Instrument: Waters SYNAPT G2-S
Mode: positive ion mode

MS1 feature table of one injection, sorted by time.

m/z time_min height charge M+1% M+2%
174.124 1.32 1.4e5 1 7 -
326.087 1.32 1.1e4 - - -
144.066 1.32 1.0e4 - - -
348.069 1.32 4.0e3 - - -
244.061 1.32 3.4e3 - - -
143.082 1.32 3.3e3 - - -
150.056 1.32 3.2e3 - - -
153.066 1.38 7.6e4 1 7 -
151.062 1.38 3.1e4 - - -
276.144 1.38 2.6e4 1 15 -
343.063 1.38 2.6e4 - - -
136.040 1.38 1.3e4 - - -
125.024 1.38 7.2e3 - - -
365.045 1.38 4.1e3 - - -
175.048 1.38 4.0e3 - - -
341.048 1.38 4.0e3 - - -
173.044 1.38 3.5e3 - - -
229.155 1.46 1.5e5 1 12 -
239.100 1.46 2.4e4 - - -
218.139 1.46 1.4e4 - - -
173.079 1.46 5.4e3 - - -
186.056 1.46 4.4e3 - - -
251.137 1.46 3.3e3 - - -
253.116 1.46 3.1e3 - - -
407.116 1.52 1.1e5 1 14 3
260.149 1.52 4.7e4 1 12 -
203.082 1.52 1.3e4 1 14 -
322.039 1.52 1.2e4 - - -
182.067 1.52 1.2e4 - - -
166.050 1.52 1.1e4 - - -
168.063 1.52 1.0e4 - - -
429.098 1.52 9.2e3 - - -
184.061 1.52 8.3e3 - - -
423.088 1.52 7.6e3 - - -
273.095 1.52 6.9e3 - - -
221.092 1.52 5.8e3 - - -
175.087 1.52 5.2e3 - - -
212.045 1.52 5.1e3 - - -
148.040 1.52 4.0e3 - - -
162.022 1.52 4.0e3 - - -
130.066 1.52 3.7e3 - - -
232.064 1.52 3.3e3 - - -
154.051 1.58 3.4e4 1 6 -
257.114 1.58 1.2e4 1 12 -
311.073 1.58 5.8e3 - - -
155.082 1.58 4.3e3 - - -
262.165 1.66 4.8e4 - - -
183.051 1.66 1.2e4 - - -
150.092 1.66 1.0e4 - - -
227.125 1.66 7.9e3 - - -
244.062 1.66 4.4e3 - - -
180.089 1.72 3.1e5 - - -
167.057 1.72 7.3e4 - - -
223.106 1.72 4.2e4 - - -
367.150 1.72 3.0e4 - - -
152.033 1.72 2.6e4 - - -
252.073 1.72 1.3e4 - - -
226.119 1.72 9.6e3 - - -
110.035 1.72 4.1e3 - - -
120.082 1.80 2.0e5 - - -
256.118 1.80 3.3e4 - - -
166.086 1.80 2.8e4 - - -
181.096 1.80 1.9e4 - - -
124.040 1.80 1.7e4 - - -
211.108 1.80 9.9e3 - - -
245.099 1.80 9.5e3 - - -
127.040 1.80 7.3e3 - - -
169.098 1.80 7.0e3 - - -
183.077 1.80 6.4e3 - - -
243.134 1.80 6.1e3 - - -
200.072 1.80 6.0e3 - - -
313.086 1.80 5.7e3 - - -
137.046 1.80 5.1e3 - - -
138.092 1.80 4.5e3 - - -
124.076 1.80 3.3e3 - - -
346.222 1.86 6.5e4 - - -
100.076 1.86 4.5e4 - - -
327.068 1.86 4.1e4 - - -
227.103 1.86 2.5e4 - - -
290.160 1.86 2.4e4 - - -
182.079 1.86 2.3e4 - - -
303.096 1.86 1.8e4 - - -
116.071 1.86 1.0e4 - - -
221.092 1.86 8.9e3 - - -
209.092 1.86 7.4e3 - - -
274.165 1.86 7.3e3 - - -
208.097 1.86 6.8e3 - - -
175.087 1.86 6.4e3 - - -
129.055 1.86 6.2e3 - - -
196.097 1.86 5.8e3 - - -
171.064 1.86 5.5e3 - - -
164.107 1.86 5.4e3 - - -
353.084 1.86 4.5e3 - - -
192.103 1.86 4.5e3 - - -
184.097 1.86 4.4e3 - - -
394.111 1.86 4.2e3 - - -
180.103 1.86 3.8e3 - - -
207.111 1.94 4.3e5 - - -
126.092 1.94 1.3e5 - - -
121.029 1.94 1.1e5 - - -
275.110 1.94 5.7e4 - - -
201.124 1.94 2.2e4 - - -
286.140 1.94 1.3e4 - - -
213.124 1.94 1.1e4 - - -
178.050 1.94 9.7e3 - - -
148.113 1.94 8.6e3 - - -
367.100 1.94 8.5e3 - - -
255.134 1.94 8.1e3 - - -
314.160 1.94 7.6e3 - - -
229.118 1.94 6.2e3 - - -
269.112 1.94 6.1e3 - - -
369.080 1.94 5.7e3 - - -
267.134 1.94 5.7e3 - - -
134.097 1.94 3.5e3 - - -
240.025 1.94 3.4e3 - - -
413.105 1.94 3.2e3 - - -
188.071 2.00 1.4e5 - - -
151.040 2.00 8.3e4 - - -
304.150 2.00 4.4e4 - - -
344.207 2.00 3.5e4 1 21 -
136.062 2.00 3.0e4 - - -
153.055 2.00 2.8e4 - - -
399.126 2.00 2.6e4 1 19 -
118.066 2.00 2.3e4 - - -
163.040 2.00 2.3e4 - - -
134.061 2.00 2.0e4 - - -
136.040 2.00 1.9e4 - - -
205.097 2.00 1.5e4 - - -
281.149 2.00 1.5e4 - - -
139.039 2.00 1.4e4 - - -
326.159 2.00 1.4e4 - - -
235.108 2.00 1.3e4 - - -
243.048 2.00 1.3e4 - - -
195.065 2.00 1.2e4 - - -
326.132 2.00 1.1e4 - - -
197.093 2.00 1.1e4 - - -
277.116 2.00 1.0e4 - - -
125.060 2.00 1.0e4 - - -
241.105 2.00 8.7e3 - - -
111.045 2.00 8.4e3 - - -
190.086 2.00 7.4e3 - - -
243.083 2.00 7.2e3 - - -
255.084 2.00 7.1e3 - - -
176.071 2.00 6.2e3 - - -
223.059 2.00 5.9e3 - - -
207.065 2.00 5.6e3 - - -
253.116 2.00 5.5e3 - - -
204.067 2.00 5.4e3 - - -
195.113 2.00 5.1e3 - - -
273.060 2.00 5.1e3 - - -
567.129 2.00 5.0e3 - - -
132.081 2.00 4.9e3 - - -
183.114 2.00 4.7e3 - - -
209.128 2.00 4.7e3 - - -
210.113 2.00 4.5e3 - - -
150.056 2.00 4.2e3 - - -
108.045 2.00 4.1e3 - - -
269.149 2.00 4.1e3 - - -
383.095 2.00 4.0e3 - - -
352.102 2.00 3.9e3 - - -
115.055 2.00 3.8e3 - - -
160.076 2.00 3.7e3 - - -
252.086 2.00 3.5e3 - - -
198.113 2.00 3.5e3 - - -
238.107 2.00 3.3e3 - - -
211.058 2.06 2.3e5 - - -
317.120 2.06 9.1e4 - - -
395.094 2.06 8.5e4 - - -
385.146 2.06 8.1e4 1 17 -
147.044 2.06 4.2e4 - - -
162.055 2.06 3.6e4 - - -
333.115 2.06 1.2e4 - - -
185.080 2.06 1.2e4 - - -
288.181 2.06 1.1e4 - - -
227.126 2.06 1.0e4 - - -
338.133 2.06 9.2e3 - - -
239.089 2.06 8.3e3 - - -
251.139 2.06 7.7e3 - - -
339.070 2.06 7.5e3 - - -
338.089 2.06 6.4e3 - - -
439.157 2.06 6.4e3 - - -
261.124 2.06 6.4e3 - - -
122.060 2.06 6.2e3 - - -
193.097 2.06 6.0e3 - - -
403.157 2.06 5.6e3 - - -
164.071 2.06 5.4e3 - - -
194.081 2.06 5.4e3 - - -
197.080 2.06 5.2e3 - - -
409.110 2.06 5.1e3 - - -
289.125 2.06 5.0e3 - - -
236.092 2.06 4.7e3 - - -
236.128 2.06 3.9e3 - - -
304.120 2.06 3.7e3 - - -
441.172 2.06 3.3e3 - - -
278.102 2.06 3.2e3 - - -
425.140 2.06 3.2e3 - - -
383.130 2.14 4.0e4 1 17 -
144.081 2.14 2.2e4 - - -
154.086 2.14 1.3e4 - - -
199.021 2.14 1.2e4 - - -
